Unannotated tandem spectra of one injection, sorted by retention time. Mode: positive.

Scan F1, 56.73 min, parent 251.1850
+++ [40-100%]: 56.9151 60.0090 195.9640 235.1440 | ++ [10-40%]: 101.0730 121.1380 149.0400 149.9450 197.8220 234.0700

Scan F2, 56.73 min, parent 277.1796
+++ [40-100%]: 236.0350 | ++ [10-40%]: 56.9910 57.9370 59.9640 120.1370 160.0421 222.1411 232.2221 235.1900 260.1560

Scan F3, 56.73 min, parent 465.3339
+++ [40-100%]: 148.9921 178.9670 224.9270 344.9950 361.9641 362.9231 405.8891 433.0990 | ++ [10-40%]: 360.9460 363.3040

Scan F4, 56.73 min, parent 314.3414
+++ [40-100%]: 90.9611 92.0001 148.9881 | ++ [10-40%]: 81.0960 149.9850 225.1370 | + [0-10%]: 56.9590 99.0680 111.1260 225.8810

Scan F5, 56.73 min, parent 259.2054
+++ [40-100%]: 54.9680 57.0130 71.0410 94.8890 101.0480 110.9700 123.0770 129.0780 175.1610 217.2280

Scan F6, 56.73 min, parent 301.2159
+++ [40-100%]: 57.0110 69.0520 113.0330 173.0680 189.1150 210.9590 254.9330 283.0460 | ++ [10-40%]: 135.0840 255.2410

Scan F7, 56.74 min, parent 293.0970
+++ [40-100%]: 101.0640 123.0920 | ++ [10-40%]: 95.0041 | + [0-10%]: 56.9630 58.9710 102.0920 142.9141 148.9290 197.1300 202.1090

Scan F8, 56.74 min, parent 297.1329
+++ [40-100%]: 227.0510 | ++ [10-40%]: 54.9680 56.9500 72.9761 90.9930 224.9940 226.0491 228.9000 281.0770 282.9691

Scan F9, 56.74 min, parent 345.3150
+++ [40-100%]: 56.9410 102.1190 111.0231 133.1421 137.0940 163.0921 177.1430 289.3311 327.1721 327.9691

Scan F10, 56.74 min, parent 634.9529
+++ [40-100%]: 401.7830 469.8630 511.8130 553.9401 554.2990 | ++ [10-40%]: 399.8921 427.4671 427.7801 468.8380 483.8920

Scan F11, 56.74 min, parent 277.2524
+++ [40-100%]: 235.1730 | ++ [10-40%]: 56.9530 133.0060 147.1061 156.9650 159.0130 161.1410 177.0430 179.0721 221.1160

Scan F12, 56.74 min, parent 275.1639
+++ [40-100%]: 104.9581 122.9780 197.0870 257.1510 | ++ [10-40%]: 57.0570 71.0411 81.0390 95.0030 175.1350 215.0750

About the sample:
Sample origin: Homo sapiens
MS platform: Orbitrap Eclipse
Material: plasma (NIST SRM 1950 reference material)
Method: MS/MS in quadrupole linear ion trap
Study: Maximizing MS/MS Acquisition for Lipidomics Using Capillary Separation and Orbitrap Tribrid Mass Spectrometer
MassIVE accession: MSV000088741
